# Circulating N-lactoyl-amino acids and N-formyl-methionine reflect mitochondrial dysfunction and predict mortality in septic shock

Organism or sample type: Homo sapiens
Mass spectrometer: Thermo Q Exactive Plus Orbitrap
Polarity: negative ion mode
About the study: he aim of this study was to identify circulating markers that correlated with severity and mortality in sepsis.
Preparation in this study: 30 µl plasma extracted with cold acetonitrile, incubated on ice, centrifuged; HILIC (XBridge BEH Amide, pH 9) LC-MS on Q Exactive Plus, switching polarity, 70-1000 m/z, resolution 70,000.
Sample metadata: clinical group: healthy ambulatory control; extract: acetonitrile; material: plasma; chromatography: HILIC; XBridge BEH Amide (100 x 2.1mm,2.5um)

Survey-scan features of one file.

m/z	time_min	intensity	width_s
239.093	3.26	8.1e6	11
92.928	3.26	7.0e6	9
94.925	3.26	4.8e6	15
267.109	3.26	1.0e6	10
319.045	3.28	1.9e6	8
176.039	3.28	1.0e6	13
181.051	3.30	2.7e7	12
283.069	3.30	1.3e7	8
148.028	3.30	1.0e7	8
129.019	3.30	1.9e6	7
92.928	3.32	6.0e6	9
164.058	3.34	9.4e5	8
281.055	3.42	5.8e6	10
157.037	3.46	3.1e6	9
198.954	3.54	9.9e5	23
103.040	3.56	2.8e6	6
263.628	3.63	3.0e6	6
528.264	3.63	2.0e6	6
462.178	3.63	1.9e6	5
103.040	3.65	5.6e6	5
241.120	3.65	4.1e6	7
263.104	3.67	4.4e7	6
145.062	3.67	1.9e6	6
106.059	3.69	4.9e6	4
102.020	3.69	2.0e6	11
166.018	3.69	1.8e6	6
302.115	3.69	1.0e6	5
129.019	3.71	3.1e6	5
222.077	3.71	1.8e6	5
75.009	3.71	1.7e6	18
283.082	3.71	1.1e6	6
151.026	3.73	3.3e7	10
215.073	3.73	2.1e7	5
124.991	3.73	1.4e7	5
218.092	3.73	8.6e6	5
101.025	3.73	8.3e6	6
214.077	3.73	4.8e6	5
104.044	3.73	4.0e6	5
89.025	3.73	3.3e6	21
92.035	3.73	2.2e6	18
217.096	3.73	1.9e6	5
255.233	3.73	1.2e6	25
249.044	3.73	1.1e6	5
129.036	3.73	1.0e6	6
197.808	3.75	3.0e6	5
195.811	3.75	2.3e6	5
160.842	3.75	1.8e6	8
162.839	3.75	1.8e6	5
199.805	3.75	1.4e6	6
115.040	3.75	8.8e5	9
92.928	3.77	8.2e6	6
85.005	3.77	1.0e6	16
194.046	3.79	3.1e6	6
464.302	3.79	2.3e6	7
345.156	3.81	1.5e6	7
101.061	3.81	1.2e6	37
216.981	3.81	9.5e5	6
147.066	3.81	9.0e5	6
92.928	3.83	9.5e6	11
94.925	3.83	6.5e6	11
134.895	3.83	4.9e6	14
136.892	3.83	1.4e6	15
96.922	3.83	1.2e6	15
225.025	3.85	2.0e6	9
246.992	3.87	7.7e6	5
336.073	3.87	2.3e6	6
511.291	3.87	9.5e5	6
269.067	3.87	8.9e5	6
215.074	3.89	2.0e6	5
284.063	3.89	1.4e6	6
569.134	3.89	1.2e6	5
117.056	3.91	2.6e6	6
197.808	3.91	1.1e6	5
225.063	3.93	1.7e6	6
160.062	3.95	1.7e6	6
129.019	3.95	9.0e5	9
377.093	3.97	7.6e6	6
141.017	4.02	3.8e6	20
300.040	4.02	9.1e5	7
82.954	4.04	2.1e6	20
133.051	4.04	2.0e6	7
203.083	4.06	2.6e7	6
111.020	4.06	4.2e6	6
155.010	4.06	4.2e6	6
261.041	4.08	1.6e6	7
277.074	4.10	1.8e6	8
87.045	4.10	1.0e6	6
92.035	4.12	3.2e8	5
187.042	4.12	6.3e7	8
164.072	4.12	4.5e7	7
190.052	4.12	3.7e7	8
186.046	4.12	1.6e7	9
189.056	4.12	9.2e6	8
215.033	4.12	5.1e6	12
193.062	4.12	4.9e6	9
87.009	4.12	2.9e6	5
199.038	4.12	2.9e6	9
221.012	4.12	2.5e6	8
179.056	4.12	2.3e6	6
261.079	4.12	1.6e6	7
204.048	4.12	1.5e6	7
192.066	4.12	1.5e6	7
223.082	4.12	1.4e6	9
182.066	4.12	1.3e6	6
90.019	4.12	1.1e6	7
89.025	4.14	9.4e8	6
115.020	4.14	1.2e6	13
71.014	4.14	1.2e6	7
103.040	4.15	6.8e7	3
92.038	4.15	2.2e6	5
203.064	4.17	1.1e6	7
89.025	4.19	3.2e8	7
103.040	4.19	6.7e7	9
288.986	4.21	1.4e6	14
189.041	4.23	1.5e7	6
201.058	4.23	7.7e6	11
204.068	4.23	2.1e6	11
200.061	4.23	2.0e6	11
134.895	4.23	1.8e6	17
190.072	4.23	1.2e6	6
130.087	4.25	1.7e8	6
131.091	4.25	1.1e7	6
221.012	4.25	9.6e6	5
197.808	4.25	6.0e6	6
224.022	4.25	5.5e6	7
195.811	4.25	4.6e6	8
73.030	4.25	3.5e6	6
199.805	4.25	2.8e6	8
92.928	4.25	2.7e6	5
133.051	4.25	1.6e6	7
269.055	4.27	1.1e6	6
130.051	4.29	4.1e6	6
135.068	4.29	1.3e6	6
119.035	4.31	1.4e7	13
243.062	4.31	1.1e7	6
92.928	4.31	1.9e6	6
217.053	4.33	1.0e6	8
218.104	4.37	8.5e6	6
254.080	4.37	9.3e5	6
183.016	4.39	1.5e7	7
165.005	4.39	1.1e6	8
83.025	4.39	9.1e5	8
130.087	4.45	1.0e8	7
92.035	4.47	9.0e6	6
425.070	4.49	2.0e7	6
160.062	4.49	4.2e6	6
447.051	4.49	1.6e6	8
83.025	4.49	9.8e5	23
152.996	4.49	8.9e5	6
249.037	4.51	1.5e6	6
133.051	4.51	9.4e5	6
151.061	4.53	2.2e6	7
187.038	4.53	1.4e6	8
260.024	4.53	1.2e6	7
256.060	4.55	3.2e6	12
116.035	4.55	2.2e6	5
130.051	4.55	1.0e6	6
148.044	4.57	1.1e7	7
75.009	4.57	2.9e6	7
279.090	4.57	9.7e5	5
119.035	4.59	1.1e7	8
144.030	4.59	2.0e6	7
258.075	4.59	1.7e6	5
126.020	4.59	1.2e6	7
187.042	4.59	1.0e6	5
151.007	4.63	2.6e6	8
328.108	4.65	1.3e6	5
96.021	4.73	1.2e6	5
165.006	4.77	8.7e6	8
468.171	4.77	8.9e5	7
182.032	4.79	1.0e8	9
180.067	4.79	3.6e7	7
139.026	4.79	1.4e7	8
96.021	4.79	2.8e6	7
387.054	4.79	2.5e6	8
183.029	4.79	1.7e6	8
385.088	4.79	9.0e5	7
83.025	4.81	9.9e5	6
360.131	4.81	9.7e5	7
103.040	4.85	1.6e6	21
329.029	4.85	1.3e6	6
116.072	4.87	1.4e8	7
89.025	4.87	1.2e7	14
117.075	4.87	7.8e6	7
199.970	4.87	5.4e6	7
101.061	4.87	9.1e5	7
128.035	4.89	4.7e7	6
146.046	4.89	5.6e6	11
271.004	4.89	3.4e6	7
129.039	4.89	2.6e6	6
308.099	4.89	2.5e6	16
134.895	4.89	1.2e6	6
124.007	4.91	6.1e7	16
249.022	4.91	3.3e6	5
79.957	4.91	1.2e6	15
83.025	4.93	1.2e6	14
417.155	4.93	1.0e6	5
101.061	4.93	8.9e5	12
105.019	4.95	3.0e6	4
292.141	4.95	2.2e6	13
